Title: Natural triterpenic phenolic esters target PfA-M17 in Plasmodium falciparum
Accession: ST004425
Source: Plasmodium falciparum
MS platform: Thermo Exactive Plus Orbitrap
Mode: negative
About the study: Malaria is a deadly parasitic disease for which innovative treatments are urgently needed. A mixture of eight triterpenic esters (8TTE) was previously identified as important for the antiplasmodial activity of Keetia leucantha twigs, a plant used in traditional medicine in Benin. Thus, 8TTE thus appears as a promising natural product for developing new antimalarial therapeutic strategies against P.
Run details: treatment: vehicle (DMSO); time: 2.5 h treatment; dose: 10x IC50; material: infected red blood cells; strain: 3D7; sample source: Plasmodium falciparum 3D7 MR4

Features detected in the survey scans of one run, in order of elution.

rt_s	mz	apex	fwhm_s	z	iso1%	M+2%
510	134.895	2.2e6	17	-	-	-
510	239.059	1.8e6	7	1	12	32
511	284.155	7.9e5	29	-	-	-
512	215.033	6.1e5	10	-	-	-
513	103.040	2.6e6	4	-	-	-
514	197.040	6.1e5	30	-	-	-
514	286.152	5.4e5	29	-	-	-
518	283.070	1.6e6	6	1	10	33
518	223.020	1.3e6	22	1	7	-
518	211.074	2.0e6	26	1	9	35
518	195.043	1.9e6	30	-	-	-
518	116.973	1.6e6	17	-	-	-
518	217.003	1.4e6	24	-	-	-
518	116.894	1.1e6	5	-	-	-
518	127.001	8.8e5	21	1	4	-
518	156.991	7.2e5	26	1	6	-
518	307.080	6.9e5	2	-	-	-
518	171.027	6.3e5	25	1	6	-
518	178.973	5.9e5	23	-	-	-
518	118.970	5.8e5	25	-	-	-
518	160.999	5.6e5	12	-	-	-
519	114.896	1.2e6	5	-	-	-
519	185.043	6.6e5	13	1	8	-
520	103.040	3.8e6	9	-	-	-
521	119.035	1.2e6	61	-	-	-
521	103.040	3.9e6	3	-	-	-
521	364.035	5.5e5	5	-	-	-
523	217.083	1.8e6	9	1	9	-
523	342.053	6.1e5	12	1	13	35
523	253.060	5.7e5	9	1	11	34
524	307.075	1.2e6	10	-	-	-
526	89.024	3.4e6	3	-	-	-
527	168.991	1.6e6	8	-	-	-
528	141.092	1.9e6	53	-	-	-
530	103.040	4.4e6	4	-	-	-
530	404.054	9.4e5	15	-	-	-
531	328.059	3.9e6	14	1	11	4
531	364.035	5.6e5	8	1	11	32
532	273.038	8.3e5	9	1	9	-
533	200.098	5.8e5	16	-	-	-
535	160.061	2.9e6	6	1	8	-
535	284.155	5.6e5	22	-	-	-
535	146.983	4.9e5	21	-	-	-
535	89.024	4.3e6	3	-	-	-
535	211.074	2.0e6	15	1	10	35
535	195.043	1.8e6	24	1	8	33
535	119.035	1.1e6	47	-	-	-
535	92.928	8.0e5	19	-	-	-
535	115.040	7.3e5	10	1	5	-
535	134.895	7.2e5	18	-	-	-
535	216.093	6.9e5	17	1	9	68
535	128.035	6.3e5	29	-	-	-
537	94.925	5.0e5	20	-	-	-
540	118.970	7.1e5	22	-	-	-
541	154.928	1.1e6	21	-	-	-
541	174.957	7.4e5	64	-	-	-
541	218.140	3.3e6	21	-	-	-
541	223.020	3.0e6	10	-	-	-
541	217.003	2.6e6	12	-	-	-
541	116.973	1.9e6	12	-	-	-
542	171.028	1.2e6	22	-	-	-
542	160.999	1.1e6	21	-	-	-
543	194.095	2.3e6	25	1	9	32
543	127.001	1.7e6	22	-	-	-
544	217.003	2.8e6	3	-	-	-
545	223.020	3.0e6	11	1	7	-
545	185.043	2.3e6	22	1	6	-
547	178.973	1.7e6	21	-	-	-
547	267.066	5.5e5	9	1	8	-
548	217.003	3.0e6	6	-	-	-
548	141.092	1.9e6	11	-	-	-
548	219.087	1.7e6	35	1	12	-
548	169.048	1.1e6	19	1	6	-
548	159.066	7.9e5	32	1	9	-
548	155.033	5.3e5	21	-	-	-
548	116.929	1.5e6	25	-	-	-
548	214.181	7.9e5	25	-	-	-
548	181.009	5.7e5	19	-	-	-
549	89.024	3.3e6	4	-	-	-
550	218.140	3.5e6	9	-	-	-
550	158.119	1.9e6	23	1	9	-
550	99.006	5.8e5	20	-	-	-
551	344.102	9.9e5	6	1	17	31
551	308.125	3.3e6	6	1	15	-
552	146.966	2.3e6	2	-	-	-
553	143.991	2.6e6	3	-	-	-
553	119.947	1.1e6	5	-	-	-
553	174.002	5.2e5	13	-	-	-
554	130.051	2.7e6	4	1	6	-
554	97.965	1.4e6	5	-	-	-
555	99.962	5.0e5	12	-	-	-
555	161.914	1.2e6	4	-	-	-
556	130.051	2.9e6	4	1	6	1
557	254.136	5.5e5	6	-	-	-
558	159.965	6.8e5	10	-	-	-
560	219.978	5.1e5	12	-	-	-
560	143.991	3.0e6	10	1	3	2
560	225.995	5.0e5	12	-	-	-
561	188.018	1.6e6	6	1	4	-
561	171.986	7.6e5	6	-	-	-
561	181.947	5.9e5	14	-	-	-
562	87.009	2.2e6	4	-	-	-
563	217.003	3.4e6	5	-	-	-
564	313.081	1.5e6	10	1	8	-
564	146.966	8.8e5	3	-	-	-
564	115.040	6.2e5	12	-	-	-
564	218.140	4.3e6	7	-	-	-
564	116.929	1.7e6	5	-	-	-
564	211.074	9.3e5	14	-	-	-
564	195.043	8.7e5	11	1	7	32
565	111.020	1.6e6	6	1	4	-
565	116.973	1.2e6	11	-	-	-
566	87.009	4.2e6	6	-	-	-
567	160.999	7.6e5	18	-	-	-
568	223.020	3.6e6	12	1	7	1
568	116.929	1.8e6	4	-	-	-
568	121.031	7.8e5	12	-	-	-
568	99.006	7.6e5	9	-	-	-
569	96.970	4.9e6	10	-	-	-
569	185.043	3.1e6	12	-	-	-
569	158.119	3.0e6	15	-	-	-
569	89.024	2.4e6	4	-	-	-
569	169.048	1.5e6	23	1	8	-
569	100.041	1.2e6	11	-	-	-
569	181.010	7.7e5	21	-	-	-
569	196.092	5.7e5	17	-	-	-
569	127.077	5.0e5	36	-	-	-
569	218.140	4.7e6	6	1	11	1
569	130.944	1.1e6	13	-	-	-
569	155.002	9.0e5	20	-	-	-
569	171.028	8.8e5	21	-	-	-
569	130.087	5.0e5	97	-	-	-
570	178.973	1.9e6	11	-	-	-
570	116.929	1.9e6	21	-	-	-
570	201.026	1.7e6	12	-	-	-
570	127.001	1.5e6	11	-	-	-
570	156.991	1.5e6	13	-	-	-
570	155.033	6.4e5	24	-	-	-
570	100.934	5.7e5	11	-	-	-
570	169.012	2.0e6	10	-	-	-
570	194.095	1.7e6	17	-	-	-
571	217.003	4.4e6	8	-	-	-
571	200.166	2.3e6	7	-	-	-
571	226.145	2.2e6	30	-	-	-
572	214.181	2.7e6	8	-	-	-
572	300.136	1.2e6	8	1	15	55
572	305.023	6.3e5	21	-	-	-
573	276.218	4.9e5	154	-	-	-
574	214.182	2.9e6	2	-	-	-
574	200.166	2.7e6	3	-	-	-
574	185.043	2.6e6	2	-	-	-
574	249.055	1.8e6	2	-	-	-
574	178.973	1.5e6	13	-	-	-
575	169.012	2.0e6	3	-	-	-
576	201.026	1.7e6	11	-	-	-
577	217.003	4.9e6	17	-	-	-
577	158.119	2.5e6	17	-	-	-
577	283.029	4.9e5	30	1	11	-
577	214.182	3.7e6	3	-	-	-
577	218.140	3.4e6	12	-	-	-
577	226.145	2.2e6	9	-	-	-
577	299.006	9.7e5	28	-	-	-
580	214.182	4.1e6	2	-	-	-
580	213.017	2.5e6	4	-	-	-
580	267.066	7.3e5	8	1	9	-
582	339.040	3.4e6	12	1	9	5
582	214.182	4.7e6	2	-	-	-
582	169.012	4.2e6	7	-	-	-
582	213.017	3.1e6	2	1	6	1
582	197.007	1.9e6	3	-	-	-
582	237.092	9.1e5	16	1	8	5
583	230.176	7.8e5	30	-	-	-
583	415.035	5.6e5	11	1	9	-
584	158.025	1.8e6	14	-	-	-
584	201.026	1.5e6	5	-	-	-
584	206.968	7.6e5	10	-	-	-
585	213.038	1.3e6	9	1	8	-
585	251.015	7.4e5	12	1	9	-
585	144.967	6.3e5	10	-	-	-
585	197.007	3.6e6	5	1	7	1
586	244.998	5.3e5	9	1	8	-
589	200.166	4.0e6	16	1	12	-
589	296.185	5.5e5	18	1	17	-
590	218.140	2.7e6	3	-	-	-
590	201.026	1.6e6	3	-	-	-
593	218.140	2.7e6	6	-	-	-
593	201.026	1.4e6	10	-	-	-
596	226.145	1.5e6	2	-	-	-
597	993.657	1.9e6	11	2	77	-
598	540.054	1.6e6	14	1	16	3
598	601.079	5.0e5	11	2	49	-
600	200.166	1.4e6	6	-	-	-
601	226.145	1.6e6	5	-	-	-
603	141.092	1.9e6	55	-	-	-
603	217.003	4.3e6	7	-	-	-
603	289.214	8.1e5	31	1	14	-
604	226.145	2.3e6	8	-	-	-
604	243.028	1.1e6	4	1	6	-
604	294.255	1.0e6	6	1	19	-
604	229.012	8.1e5	5	-	-	-
